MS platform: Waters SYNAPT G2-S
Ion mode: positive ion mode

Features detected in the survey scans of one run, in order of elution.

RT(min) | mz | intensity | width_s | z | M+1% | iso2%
2.64 | 202.123 | 2.9e3 | 4 | - | - | -
2.64 | 173.118 | 2.6e3 | 4 | - | - | -
2.64 | 118.065 | 2.3e3 | 4 | - | - | -
2.64 | 130.065 | 2.1e3 | 4 | - | - | -
2.64 | 146.060 | 2.1e3 | 4 | - | - | -
2.64 | 268.116 | 1.5e3 | 5 | - | - | -
2.64 | 144.081 | 1.2e3 | 6 | - | - | -
2.64 | 617.234 | 1.0e3 | 3 | - | - | -
2.64 | 132.081 | 8.5e2 | 5 | - | - | -
2.64 | 300.089 | 6.6e2 | 9 | - | - | -
2.64 | 232.100 | 5.8e2 | 11 | - | - | -
2.64 | 439.288 | 5.3e2 | 10 | - | - | -
2.64 | 370.224 | 5.0e2 | 8 | - | - | -
2.64 | 172.078 | 4.0e2 | 5 | - | - | -
2.66 | 244.154 | 2.5e3 | 3 | - | - | -
2.66 | 123.117 | 2.4e3 | 4 | - | - | -
2.66 | 385.147 | 2.3e3 | 4 | - | - | -
2.66 | 169.123 | 2.2e3 | 3 | - | - | -
2.66 | 407.087 | 1.7e3 | 14 | 1 | 32 | -
2.66 | 307.116 | 1.0e3 | 6 | - | - | -
2.66 | 401.117 | 8.3e2 | 7 | - | - | -
2.66 | 319.152 | 6.8e2 | 7 | - | - | -
2.66 | 240.123 | 5.8e2 | 5 | - | - | -
2.66 | 207.066 | 5.6e2 | 5 | - | - | -
2.68 | 266.137 | 8.2e3 | 6 | - | - | -
2.68 | 226.144 | 6.2e3 | 5 | 1 | 20 | -
2.68 | 242.139 | 4.1e3 | 5 | - | - | -
2.68 | 221.129 | 2.1e3 | 8 | - | - | -
2.68 | 151.112 | 1.9e3 | 5 | - | - | -
2.68 | 175.149 | 1.6e3 | 6 | - | - | -
2.68 | 289.137 | 1.5e3 | 5 | - | - | -
2.68 | 367.119 | 1.5e3 | 3 | - | - | -
2.68 | 178.087 | 1.1e3 | 6 | - | - | -
2.68 | 287.056 | 7.9e2 | 8 | - | - | -
2.68 | 250.162 | 6.4e2 | 6 | - | - | -
2.68 | 275.127 | 5.2e2 | 12 | - | - | -
2.68 | 439.293 | 4.6e2 | 18 | - | - | -
2.68 | 248.146 | 4.3e2 | 7 | - | - | -
2.68 | 186.113 | 4.2e2 | 12 | - | - | -
2.68 | 130.087 | 4.1e2 | 7 | - | - | -
2.68 | 176.107 | 4.1e2 | 11 | - | - | -
2.68 | 285.112 | 3.8e2 | 8 | - | - | -
2.69 | 445.077 | 7.2e3 | 5 | - | - | -
2.69 | 173.133 | 2.8e3 | 5 | - | - | -
2.69 | 295.152 | 1.5e3 | 9 | - | - | -
2.69 | 273.167 | 1.5e3 | 7 | - | - | -
2.69 | 413.213 | 1.3e3 | 5 | - | - | -
2.69 | 311.184 | 6.4e2 | 16 | - | - | -
2.69 | 644.181 | 5.0e2 | 8 | - | - | -
2.69 | 210.112 | 4.6e2 | 8 | - | - | -
2.69 | 128.062 | 3.9e2 | 12 | - | - | -
2.69 | 243.139 | 3.8e2 | 17 | - | - | -
2.72 | 287.147 | 4.3e3 | 5 | - | - | -
2.72 | 452.155 | 1.4e3 | 6 | - | - | -
2.72 | 153.091 | 1.3e3 | 4 | - | - | -
2.72 | 181.086 | 8.8e2 | 6 | - | - | -
2.72 | 159.080 | 7.5e2 | 7 | - | - | -
2.72 | 221.079 | 5.2e2 | 13 | - | - | -
2.72 | 233.117 | 5.0e2 | 15 | - | - | -
2.72 | 371.126 | 4.3e2 | 15 | - | - | -
2.74 | 223.131 | 1.6e3 | 3 | - | - | -
2.74 | 371.034 | 7.9e2 | 13 | - | - | -
2.74 | 282.131 | 7.4e2 | 6 | - | - | -
2.74 | 359.067 | 3.9e2 | 15 | - | - | -
2.76 | 256.097 | 6.7e3 | 4 | - | - | -
2.76 | 162.092 | 5.0e3 | 4 | - | - | -
2.76 | 269.136 | 4.2e3 | 4 | - | - | -
2.76 | 273.142 | 4.0e3 | 4 | - | - | -
2.76 | 274.107 | 1.9e3 | 7 | - | - | -
2.76 | 161.108 | 1.5e3 | 6 | - | - | -
2.76 | 225.124 | 1.3e3 | 4 | - | - | -
2.76 | 309.102 | 1.3e3 | 4 | - | - | -
2.76 | 305.089 | 1.1e3 | 3 | - | - | -
2.76 | 325.200 | 8.9e2 | 8 | - | - | -
2.76 | 179.118 | 7.5e2 | 8 | - | - | -
2.76 | 227.072 | 4.7e2 | 12 | - | - | -
2.76 | 383.131 | 4.2e2 | 8 | - | - | -
2.76 | 180.102 | 4.1e2 | 16 | - | - | -
2.77 | 277.047 | 4.9e3 | 8 | 1 | 21 | -
2.77 | 235.018 | 3.8e3 | 4 | - | - | -
2.77 | 174.058 | 3.2e3 | 4 | - | - | -
2.77 | 186.091 | 2.5e3 | 4 | - | - | -
2.77 | 463.082 | 1.8e3 | 3 | - | - | -
2.77 | 397.219 | 1.1e3 | 3 | - | - | -
2.77 | 234.149 | 1.0e3 | 10 | - | - | -
2.77 | 206.155 | 8.7e2 | 4 | - | - | -
2.77 | 100.076 | 8.5e2 | 4 | - | - | -
2.77 | 236.092 | 6.8e2 | 6 | - | - | -
2.77 | 199.075 | 6.7e2 | 7 | - | - | -
2.77 | 194.081 | 5.8e2 | 7 | - | - | -
2.77 | 176.071 | 5.0e2 | 7 | - | - | -
2.79 | 385.147 | 3.1e3 | 5 | - | - | -
2.79 | 169.122 | 1.4e3 | 3 | - | - | -
2.79 | 193.086 | 1.1e3 | 4 | - | - | -
2.79 | 387.162 | 9.3e2 | 5 | - | - | -
2.79 | 207.100 | 9.0e2 | 5 | - | - | -
2.79 | 293.022 | 6.2e2 | 9 | - | - | -
2.79 | 335.106 | 3.9e2 | 6 | - | - | -
2.81 | 346.223 | 6.6e3 | 4 | 1 | 15 | -
2.81 | 501.173 | 4.4e3 | 6 | 1 | 29 | -
2.81 | 285.149 | 2.8e3 | 4 | 1 | 11 | -
2.81 | 107.050 | 2.6e3 | 4 | - | - | -
2.81 | 287.091 | 2.3e3 | 5 | - | - | -
2.81 | 463.124 | 1.9e3 | 6 | - | - | -
2.81 | 159.081 | 1.5e3 | 3 | - | - | -
2.81 | 133.065 | 1.5e3 | 4 | - | - | -
2.81 | 330.228 | 1.3e3 | 3 | - | - | -
2.81 | 147.081 | 1.3e3 | 5 | - | - | -
2.81 | 173.097 | 9.1e2 | 6 | - | - | -
2.81 | 233.153 | 7.4e2 | 5 | - | - | -
2.81 | 153.054 | 7.4e2 | 4 | - | - | -
2.81 | 479.190 | 7.4e2 | 8 | - | - | -
2.81 | 339.017 | 5.5e2 | 11 | - | - | -
2.81 | 355.136 | 5.4e2 | 6 | - | - | -
2.81 | 372.239 | 4.1e2 | 7 | - | - | -
2.83 | 409.183 | 2.8e3 | 4 | - | - | -
2.83 | 119.086 | 2.4e3 | 4 | - | - | -
2.83 | 133.101 | 2.2e3 | 6 | - | - | -
2.83 | 343.039 | 1.3e3 | 11 | 1 | 23 | -
2.83 | 423.163 | 1.2e3 | 5 | - | - | -
2.83 | 224.126 | 1.2e3 | 3 | - | - | -
2.83 | 383.169 | 9.2e2 | 4 | - | - | -
2.83 | 413.995 | 7.3e2 | 7 | - | - | -
2.83 | 261.073 | 7.3e2 | 10 | - | - | -
2.83 | 229.141 | 7.0e2 | 17 | - | - | -
2.83 | 396.168 | 5.9e2 | 4 | - | - | -
2.83 | 357.004 | 5.8e2 | 17 | - | - | -
2.83 | 362.170 | 4.7e2 | 6 | - | - | -
2.83 | 351.179 | 4.5e2 | 7 | - | - | -
2.83 | 357.065 | 4.3e2 | 11 | - | - | -
2.83 | 353.033 | 4.2e2 | 6 | - | - | -
2.84 | 170.118 | 5.7e3 | 4 | 1 | 16 | -
2.84 | 457.204 | 2.5e3 | 3 | - | - | -
2.84 | 237.148 | 1.4e3 | 7 | - | - | -
2.84 | 189.128 | 1.3e3 | 4 | - | - | -
2.84 | 210.111 | 1.2e3 | 4 | - | - | -
2.84 | 255.158 | 1.0e3 | 5 | - | - | -
2.84 | 239.126 | 1.0e3 | 9 | - | - | -
2.84 | 331.173 | 8.8e2 | 6 | - | - | -
2.84 | 177.128 | 8.6e2 | 5 | - | - | -
2.84 | 236.167 | 7.1e2 | 16 | - | - | -
2.84 | 433.001 | 5.9e2 | 9 | - | - | -
2.84 | 353.155 | 5.0e2 | 7 | - | - | -
2.84 | 271.153 | 4.4e2 | 6 | - | - | -
2.84 | 414.001 | 4.3e2 | 8 | - | - | -
2.86 | 214.086 | 2.3e3 | 6 | - | - | -
2.86 | 473.207 | 1.8e3 | 6 | - | - | -
2.86 | 371.168 | 1.7e3 | 4 | - | - | -
2.86 | 149.133 | 1.0e3 | 7 | - | - | -
2.86 | 267.157 | 8.8e2 | 5 | - | - | -
2.86 | 191.107 | 8.8e2 | 6 | - | - | -
2.86 | 306.132 | 7.1e2 | 18 | - | - | -
2.86 | 464.088 | 5.2e2 | 7 | - | - | -
2.86 | 372.210 | 5.1e2 | 4 | - | - | -
2.86 | 388.232 | 5.0e2 | 6 | - | - | -
2.88 | 349.137 | 5.6e3 | 3 | - | - | -
2.88 | 213.185 | 5.4e3 | 6 | 1 | 13 | -
2.88 | 491.118 | 5.1e3 | 3 | - | - | -
2.88 | 427.168 | 5.1e3 | 6 | 1 | 18 | 12
2.88 | 268.154 | 3.1e3 | 4 | - | - | -
2.88 | 331.126 | 2.5e3 | 4 | - | - | -
2.88 | 235.108 | 2.5e3 | 6 | - | - | -
2.88 | 250.145 | 2.4e3 | 3 | 1 | 27 | -
2.88 | 134.097 | 1.8e3 | 4 | - | - | -
2.88 | 315.087 | 1.6e3 | 4 | - | - | -
2.88 | 151.112 | 1.5e3 | 5 | - | - | -
2.88 | 337.037 | 1.3e3 | 7 | 1 | 17 | -
2.88 | 295.187 | 1.2e3 | 4 | - | - | -
2.88 | 429.209 | 1.1e3 | 4 | - | - | -
2.88 | 192.102 | 1.1e3 | 5 | - | - | -
2.88 | 175.112 | 1.1e3 | 5 | - | - | -
2.88 | 147.117 | 9.5e2 | 8 | - | - | -
2.88 | 291.138 | 6.0e2 | 9 | - | - | -
2.88 | 353.196 | 5.5e2 | 10 | - | - | -
2.88 | 231.138 | 5.3e2 | 7 | - | - | -
2.88 | 237.110 | 4.9e2 | 8 | - | - | -
2.89 | 275.091 | 6.3e3 | 3 | - | - | -
2.89 | 149.060 | 4.5e3 | 4 | - | - | -
2.89 | 121.065 | 2.2e3 | 4 | - | - | -
2.89 | 257.080 | 2.0e3 | 6 | 1 | 14 | -
2.89 | 181.050 | 1.1e3 | 4 | - | - | -
2.89 | 249.148 | 8.6e2 | 4 | - | - | -
2.89 | 313.161 | 5.1e2 | 10 | - | - | -
2.89 | 127.039 | 4.9e2 | 6 | - | - | -
2.91 | 121.101 | 6.3e3 | 6 | - | - | -
2.91 | 195.175 | 4.8e3 | 6 | 1 | 15 | -
2.91 | 389.217 | 3.2e3 | 6 | 1 | 21 | -
2.91 | 447.093 | 2.6e3 | 4 | - | - | -
2.91 | 107.086 | 2.1e3 | 6 | - | - | -
2.91 | 395.225 | 2.0e3 | 6 | 1 | 23 | -
2.91 | 235.168 | 1.7e3 | 6 | - | - | -
2.91 | 135.117 | 1.6e3 | 7 | - | - | -
2.91 | 371.206 | 1.6e3 | 8 | - | - | -
2.91 | 442.129 | 1.5e3 | 6 | - | - | -
2.91 | 801.384 | 1.5e3 | 3 | - | - | -
2.91 | 413.176 | 1.3e3 | 9 | - | - | -
2.91 | 815.373 | 1.2e3 | 3 | - | - | -
2.91 | 433.181 | 9.7e2 | 6 | - | - | -
2.91 | 240.160 | 9.3e2 | 3 | - | - | -
2.91 | 109.102 | 9.1e2 | 8 | - | - | -
2.91 | 487.196 | 8.6e2 | 5 | - | - | -
2.91 | 137.133 | 6.1e2 | 5 | - | - | -
2.91 | 335.184 | 5.0e2 | 4 | - | - | -
2.91 | 279.121 | 4.5e2 | 10 | - | - | -
2.91 | 227.128 | 4.2e2 | 6 | - | - | -
2.91 | 139.039 | 4.1e2 | 7 | - | - | -
2.91 | 452.155 | 4.1e2 | 10 | - | - | -
2.91 | 319.127 | 3.9e2 | 7 | - | - | -
2.93 | 285.076 | 4.8e3 | 12 | 1 | 18 | -
2.93 | 387.162 | 4.7e3 | 6 | 1 | 18 | -
2.93 | 203.128 | 1.2e3 | 9 | - | - | -
2.93 | 389.139 | 1.1e3 | 6 | - | - | -
2.93 | 185.118 | 8.8e2 | 11 | - | - | -
2.93 | 253.142 | 8.4e2 | 6 | - | - | -
2.93 | 395.163 | 8.1e2 | 6 | - | - | -
2.93 | 263.165 | 4.1e2 | 21 | - | - | -
2.95 | 449.108 | 6.1e3 | 5 | 1 | 30 | -
2.95 | 466.134 | 5.3e3 | 5 | - | - | -
2.95 | 487.061 | 4.0e3 | 5 | - | - | -
2.95 | 179.034 | 2.5e3 | 5 | - | - | -
2.95 | 227.071 | 1.2e3 | 5 | - | - | -
2.95 | 223.094 | 1.0e3 | 8 | - | - | -
2.95 | 245.080 | 1.0e3 | 7 | - | - | -
2.95 | 153.019 | 6.9e2 | 3 | - | - | -
2.95 | 431.095 | 5.9e2 | 7 | - | - | -
2.95 | 403.130 | 5.7e2 | 9 | - | - | -
2.95 | 330.101 | 4.8e2 | 5 | - | - | -
2.95 | 157.122 | 4.4e2 | 8 | - | - | -
2.96 | 226.144 | 2.8e3 | 5 | - | - | -
2.96 | 311.161 | 2.7e3 | 5 | - | - | -
2.96 | 282.097 | 1.6e3 | 5 | - | - | -
2.96 | 333.141 | 1.1e3 | 5 | - | - | -
2.96 | 228.159 | 5.0e2 | 4 | - | - | -
2.96 | 307.057 | 4.4e2 | 10 | - | - | -
2.96 | 351.018 | 4.1e2 | 10 | - | - | -
2.99 | 151.076 | 3.7e3 | 6 | - | - | -
2.99 | 130.050 | 3.7e3 | 4 | - | - | -
2.99 | 346.223 | 3.0e3 | 4 | - | - | -
2.99 | 349.089 | 2.4e3 | 7 | - | - | -
2.99 | 330.136 | 1.5e3 | 5 | - | - | -
2.99 | 167.107 | 1.3e3 | 10 | - | - | -
2.99 | 401.142 | 1.2e3 | 5 | - | - | -
2.99 | 251.140 | 7.8e2 | 5 | - | - | -
2.99 | 206.045 | 7.6e2 | 5 | - | - | -
2.99 | 111.081 | 6.8e2 | 8 | - | - | -
2.99 | 394.198 | 4.3e2 | 7 | - | - | -
2.99 | 194.117 | 4.3e2 | 14 | - | - | -
2.99 | 221.117 | 4.3e2 | 51 | - | - | -
2.99 | 175.076 | 3.8e2 | 24 | - | - | -
3.01 | 130.066 | 7.5e3 | 7 | - | - | -
3.01 | 172.076 | 6.1e3 | 5 | - | - | -
3.01 | 412.197 | 3.4e3 | 3 | - | - | -
3.01 | 308.152 | 2.7e3 | 5 | - | - | -
3.01 | 269.173 | 1.7e3 | 7 | - | - | -
3.01 | 295.189 | 1.5e3 | 3 | - | - | -
3.01 | 295.153 | 1.2e3 | 11 | - | - | -
3.01 | 275.092 | 1.1e3 | 3 | - | - | -
3.01 | 161.098 | 8.2e2 | 5 | - | - | -
3.01 | 287.091 | 8.0e2 | 6 | - | - | -
3.01 | 293.136 | 8.0e2 | 6 | - | - | -
3.01 | 208.095 | 7.7e2 | 4 | - | - | -
3.01 | 181.122 | 7.5e2 | 6 | - | - | -
3.01 | 297.168 | 6.5e2 | 8 | - | - | -
3.01 | 395.168 | 6.2e2 | 6 | - | - | -
3.01 | 195.136 | 5.6e2 | 6 | - | - | -
3.01 | 270.172 | 5.6e2 | 8 | - | - | -
3.01 | 249.114 | 4.3e2 | 11 | - | - | -
3.01 | 289.076 | 4.1e2 | 7 | - | - | -
3.03 | 264.121 | 3.7e3 | 4 | - | - | -
3.03 | 612.229 | 2.5e3 | 4 | - | - | -
3.03 | 125.096 | 2.0e3 | 4 | - | - | -
3.03 | 266.138 | 1.9e3 | 9 | - | - | -
3.03 | 191.143 | 1.4e3 | 4 | - | - | -
3.03 | 407.168 | 1.0e3 | 4 | - | - | -
3.03 | 325.198 | 1.0e3 | 4 | - | - | -
3.03 | 139.112 | 7.9e2 | 13 | - | - | -
3.03 | 316.119 | 4.1e2 | 8 | - | - | -
3.03 | 385.184 | 4.0e2 | 8 | - | - | -
3.03 | 195.102 | 3.9e2 | 20 | - | - | -
3.04 | 447.093 | 3.0e3 | 5 | - | - | -
3.04 | 209.154 | 1.1e3 | 5 | - | - | -
3.04 | 369.152 | 7.9e2 | 5 | - | - | -
3.06 | 251.163 | 3.4e3 | 5 | 1 | 18 | -
3.06 | 237.149 | 2.7e3 | 5 | 1 | 19 | -
3.06 | 517.113 | 1.0e3 | 4 | 1 | 32 | -
3.08 | 308.105 | 7.1e3 | 4 | - | - | -
3.08 | 107.050 | 5.5e3 | 4 | - | - | -
3.08 | 133.065 | 4.6e3 | 4 | - | - | -
3.08 | 267.102 | 4.3e3 | 4 | - | - | -
3.08 | 309.111 | 4.0e3 | 4 | - | - | -
3.08 | 365.102 | 3.4e3 | 3 | - | - | -
3.08 | 479.166 | 3.2e3 | 4 | 1 | 27 | -
3.08 | 489.097 | 2.6e3 | 4 | - | - | -
3.08 | 255.102 | 1.9e3 | 4 | - | - | -
3.08 | 473.054 | 1.6e3 | 4 | - | - | -
3.08 | 147.045 | 1.5e3 | 4 | - | - | -
3.08 | 229.045 | 1.4e3 | 4 | - | - | -
3.08 | 503.123 | 1.4e3 | 4 | - | - | -
3.08 | 443.091 | 1.4e3 | 5 | - | - | -
3.08 | 503.086 | 1.4e3 | 4 | - | - | -
3.08 | 425.142 | 1.3e3 | 4 | - | - | -
3.08 | 219.138 | 1.1e3 | 8 | - | - | -
3.08 | 463.097 | 9.4e2 | 11 | - | - | -
3.08 | 513.072 | 8.9e2 | 4 | - | - | -
3.08 | 563.155 | 7.4e2 | 4 | - | - | -
3.08 | 475.054 | 5.3e2 | 11 | - | - | -
3.08 | 211.170 | 4.4e2 | 6 | - | - | -
3.09 | 103.055 | 5.3e3 | 4 | - | - | -
3.09 | 206.081 | 1.2e3 | 3 | - | - | -
3.09 | 290.071 | 1.1e3 | 3 | - | - | -
3.09 | 321.168 | 1.1e3 | 4 | - | - | -
3.09 | 225.110 | 7.1e2 | 8 | - | - | -
3.09 | 193.159 | 5.5e2 | 6 | - | - | -
3.09 | 245.154 | 5.3e2 | 5 | - | - | -
3.11 | 413.215 | 2.2e3 | 4 | - | - | -
3.11 | 132.081 | 7.0e2 | 15 | - | - | -
3.13 | 449.108 | 3.1e3 | 4 | 1 | 14 | -
3.13 | 181.086 | 2.3e3 | 4 | - | - | -
3.13 | 315.142 | 8.5e2 | 6 | - | - | -
3.13 | 299.055 | 8.1e2 | 4 | - | - | -
3.13 | 346.168 | 6.3e2 | 6 | - | - | -
3.13 | 121.019 | 5.7e2 | 8 | - | - | -
3.13 | 330.229 | 4.9e2 | 3 | - | - | -
3.15 | 192.102 | 5.9e3 | 5 | 1 | 12 | -
3.15 | 335.100 | 1.4e3 | 3 | - | - | -
3.15 | 225.125 | 6.2e2 | 5 | - | - | -
3.15 | 150.091 | 6.2e2 | 6 | - | - | -
3.15 | 191.107 | 5.5e2 | 10 | - | - | -
3.16 | 255.134 | 6.4e3 | 5 | - | - | -
3.16 | 279.134 | 2.0e3 | 4 | - | - | -
3.16 | 302.196 | 8.8e2 | 6 | - | - | -
3.16 | 444.245 | 6.2e2 | 3 | - | - | -
3.16 | 276.125 | 6.1e2 | 6 | - | - | -
3.16 | 277.143 | 4.3e2 | 5 | - | - | -
3.16 | 225.149 | 4.1e2 | 4 | - | - | -
3.18 | 226.144 | 5.8e3 | 4 | - | - | -
3.18 | 285.112 | 4.9e3 | 4 | 1 | 22 | -
3.18 | 347.092 | 4.2e3 | 5 | 1 | 20 | -
3.18 | 875.207 | 3.6e3 | 6 | 1 | 42 | -
3.18 | 263.055 | 3.5e3 | 5 | - | - | -
3.18 | 503.124 | 3.0e3 | 5 | 1 | 27 | -
3.18 | 219.066 | 2.0e3 | 5 | - | - | -
3.18 | 473.053 | 1.8e3 | 5 | - | - | -
3.18 | 137.060 | 1.4e3 | 5 | - | - | -
3.18 | 105.070 | 1.3e3 | 5 | - | - | -
3.18 | 479.167 | 1.3e3 | 6 | - | - | -
3.18 | 321.112 | 1.2e3 | 4 | - | - | -
3.18 | 532.078 | 1.2e3 | 6 | 1 | 40 | -
3.18 | 173.060 | 1.1e3 | 4 | - | - | -
3.18 | 151.112 | 1.0e3 | 5 | - | - | -
3.18 | 281.065 | 1.0e3 | 3 | - | - | -
3.18 | 484.118 | 9.4e2 | 5 | - | - | -
3.18 | 369.091 | 9.1e2 | 5 | 1 | 30 | -
3.18 | 135.044 | 7.0e2 | 7 | - | - | -
3.18 | 425.081 | 5.6e2 | 9 | - | - | -
3.18 | 485.120 | 5.3e2 | 4 | - | - | -
3.18 | 355.119 | 4.7e2 | 7 | - | - | -
3.18 | 487.106 | 4.6e2 | 4 | - | - | -
3.20 | 859.241 | 7.0e3 | 4 | - | - | -
3.20 | 255.102 | 6.9e3 | 4 | - | - | -
3.20 | 339.123 | 6.9e3 | 4 | - | - | -
3.20 | 147.044 | 6.7e3 | 5 | - | - | -
3.20 | 856.233 | 5.5e3 | 3 | - | - | -
3.20 | 401.123 | 4.3e3 | 5 | 1 | 27 | -
3.20 | 165.055 | 2.9e3 | 4 | - | - | -
3.20 | 861.218 | 2.6e3 | 4 | 1 | 55 | -
3.20 | 149.060 | 2.6e3 | 5 | - | - | -
3.20 | 189.055 | 2.5e3 | 4 | - | - | -
3.20 | 337.107 | 2.2e3 | 5 | - | - | -
3.20 | 269.137 | 2.1e3 | 6 | - | - | -
3.20 | 443.092 | 1.6e3 | 5 | 1 | 25 | -
3.20 | 425.142 | 1.5e3 | 5 | - | - | -
3.20 | 503.086 | 1.4e3 | 5 | 1 | 21 | -
3.20 | 517.112 | 1.4e3 | 5 | - | - | -
3.20 | 295.166 | 1.3e3 | 5 | - | - | -
3.20 | 397.087 | 1.1e3 | 4 | - | - | -
3.20 | 194.066 | 9.4e2 | 5 | - | - | -
3.20 | 217.050 | 9.3e2 | 4 | - | - | -
3.20 | 121.065 | 8.7e2 | 8 | - | - | -
3.20 | 471.088 | 8.6e2 | 8 | - | - | -
3.20 | 199.022 | 8.5e2 | 4 | - | - | -
3.20 | 161.060 | 8.1e2 | 5 | - | - | -
3.20 | 381.092 | 8.0e2 | 4 | - | - | -
3.20 | 265.085 | 7.8e2 | 3 | - | - | -
3.20 | 211.133 | 7.7e2 | 3 | - | - | -
3.20 | 394.148 | 7.6e2 | 4 | - | - | -
3.20 | 307.097 | 6.3e2 | 6 | - | - | -
3.20 | 203.070 | 4.6e2 | 9 | - | - | -
3.21 | 259.097 | 2.6e3 | 5 | - | - | -
3.21 | 452.155 | 9.4e2 | 5 | - | - | -
3.21 | 165.128 | 5.9e2 | 8 | - | - | -
3.21 | 399.109 | 5.8e2 | 8 | - | - | -
3.23 | 238.144 | 6.7e3 | 5 | 1 | 13 | -
3.23 | 156.066 | 5.0e3 | 5 | - | - | -
3.23 | 163.112 | 3.3e3 | 7 | 1 | 8 | -
3.23 | 121.102 | 2.3e3 | 5 | - | - | -
3.23 | 191.144 | 2.2e3 | 7 | - | - | -
3.23 | 240.160 | 2.1e3 | 6 | - | - | -
3.23 | 280.153 | 1.2e3 | 5 | - | - | -
3.23 | 173.133 | 1.0e3 | 6 | - | - | -
